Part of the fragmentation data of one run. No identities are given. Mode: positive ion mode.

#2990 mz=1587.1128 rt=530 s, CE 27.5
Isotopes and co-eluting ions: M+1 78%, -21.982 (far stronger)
peak_list = {146.982: 27, 184.074: 4, 198.089: 5, 264.728: 1, 300.168: 1, 313.275: 8, 360.563: 1, 478.327: 1, 489.241: 4, 523.275: 1, 562.601: 1, 599.508: 10, 600.510: 4, 621.403: 1, 621.487: 100, 622.491: 60, 623.500: 2, 745.480: 36, 745.607: 2, 746.483: 20, 747.483: 2, 804.554: 25, 805.556: 16, 954.671: 1, 1564.490: 2}

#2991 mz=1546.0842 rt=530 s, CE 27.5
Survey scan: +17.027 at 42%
peak_list = {125.000: 4, 184.074: 100, 185.077: 6, 621.486: 2, 622.488: 3, 746.493: 1, 782.577: 3, 783.579: 2}

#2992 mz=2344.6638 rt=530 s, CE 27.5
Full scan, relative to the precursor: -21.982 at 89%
peak_list = {184.074: 49, 198.089: 14, 313.275: 5, 378.852: 2, 489.243: 4, 506.850: 3, 507.583: 4, 507.696: 3, 571.475: 10, 575.494: 3, 597.491: 4, 599.508: 6, 600.514: 3, 621.488: 100, 622.492: 40, 623.501: 8, 647.509: 3, 695.468: 6, 721.476: 3, 745.481: 44, 745.604: 3, 746.486: 22, 747.500: 3, 754.537: 14, 780.548: 3, 782.584: 3, 804.552: 44, 805.558: 21}

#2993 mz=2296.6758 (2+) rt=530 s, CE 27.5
peak_list = {416.845: 8, 467.809: 7, 572.206: 9, 621.492: 22, 622.488: 12, 732.555: 47, 733.561: 15, 745.483: 12, 746.489: 11, 782.571: 100, 783.581: 28, 804.554: 18, 805.560: 19, 941.354: 9, 1052.076: 9, 1113.288: 9, 1514.113: 14, 1515.118: 10, 3584.340: 12}

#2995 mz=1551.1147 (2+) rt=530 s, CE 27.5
peak_list = {222.674: 5, 276.393: 6, 291.621: 7, 298.522: 7, 478.332: 9, 526.328: 12, 571.473: 19, 572.472: 12, 599.511: 11, 621.488: 100, 622.493: 44, 695.465: 17, 732.552: 14, 745.481: 58, 746.482: 22, 754.538: 19, 755.545: 17, 782.577: 29, 783.573: 18, 804.557: 67, 805.552: 46, 806.569: 11}

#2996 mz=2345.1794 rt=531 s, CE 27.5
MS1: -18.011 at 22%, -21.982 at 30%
peak_list = {184.074: 70, 185.077: 3, 198.089: 13, 313.276: 5, 469.559: 3, 489.241: 3, 505.215: 2, 516.323: 3, 571.468: 11, 572.478: 4, 597.491: 5, 599.504: 7, 600.520: 4, 621.488: 100, 622.491: 46, 623.496: 10, 647.501: 5, 695.469: 7, 721.483: 5, 745.478: 46, 746.486: 23, 747.484: 5, 754.539: 10, 780.555: 6, 804.553: 42, 804.692: 4, 805.558: 26, 830.575: 3}

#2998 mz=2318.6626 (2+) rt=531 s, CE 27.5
peak_list = {513.864: 7, 545.737: 7, 549.497: 8, 571.476: 22, 587.198: 9, 621.484: 80, 622.496: 16, 695.467: 17, 745.478: 60, 746.489: 18, 754.538: 42, 755.551: 15, 782.577: 15, 783.575: 11, 804.552: 100, 805.561: 27, 994.985: 8, 2517.422: 10}

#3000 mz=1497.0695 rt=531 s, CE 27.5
peak_list = {125.000: 6, 184.074: 100, 185.078: 6, 720.045: 3, 733.544: 4, 1309.856: 5}

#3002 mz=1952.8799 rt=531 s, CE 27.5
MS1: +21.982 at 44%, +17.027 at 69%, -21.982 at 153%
peak_list = {144.271: 2, 146.982: 37, 161.132: 3, 165.450: 3, 173.610: 3, 174.926: 3, 184.073: 21, 198.090: 8, 232.823: 4, 313.274: 6, 494.850: 4, 534.137: 4, 549.495: 4, 571.473: 15, 572.480: 6, 621.488: 100, 622.490: 29, 623.500: 6, 695.478: 7, 745.482: 40, 746.487: 12, 754.544: 10, 804.556: 36, 805.561: 11, 850.408: 6, 1047.056: 5, 1115.923: 5, 1845.785: 7}

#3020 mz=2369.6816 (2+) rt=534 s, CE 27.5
peak_list = {489.241: 2, 599.507: 4, 600.508: 4, 621.487: 96, 622.493: 31, 622.589: 3, 623.493: 6, 647.500: 9, 721.487: 3, 745.481: 69, 746.485: 29, 747.489: 4, 771.499: 4, 782.580: 3, 783.578: 3, 796.590: 6, 804.429: 2, 804.554: 100, 805.559: 46, 806.560: 5, 830.567: 11, 831.570: 3, 1193.108: 3, 1443.729: 2, 1586.099: 6, 1587.128: 3, 1704.727: 3}

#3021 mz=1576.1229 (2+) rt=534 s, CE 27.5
peak_list = {313.275: 5, 368.304: 4, 371.335: 4, 385.166: 4, 478.332: 7, 526.331: 18, 597.494: 5, 599.512: 9, 600.508: 4, 621.487: 100, 622.490: 33, 623.495: 6, 647.506: 5, 745.480: 52, 746.482: 25, 747.492: 8, 760.342: 5, 771.511: 4, 780.555: 5, 782.562: 26, 783.578: 10, 784.580: 5, 804.555: 65, 805.559: 34, 806.092: 5, 806.566: 8, 1184.835: 6, 1576.119: 7}

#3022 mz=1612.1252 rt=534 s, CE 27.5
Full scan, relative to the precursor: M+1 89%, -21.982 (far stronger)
peak_list = {115.556: 2, 125.554: 2, 127.421: 2, 135.773: 3, 146.982: 34, 159.324: 3, 184.074: 16, 198.089: 5, 274.818: 3, 599.507: 7, 604.128: 5, 621.488: 100, 625.518: 6, 647.503: 88, 647.602: 7, 745.478: 34, 749.548: 4, 771.499: 31, 804.552: 19, 830.570: 25, 1409.069: 5}

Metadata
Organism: Mus musculus
Instrument: Thermo Q Exactive Orbitrap
Medium: linoleic acid-enriched diet
Treatment: vehicle
Material: blood plasma
Run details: sample source: Plasma; diet: LA
Dataset: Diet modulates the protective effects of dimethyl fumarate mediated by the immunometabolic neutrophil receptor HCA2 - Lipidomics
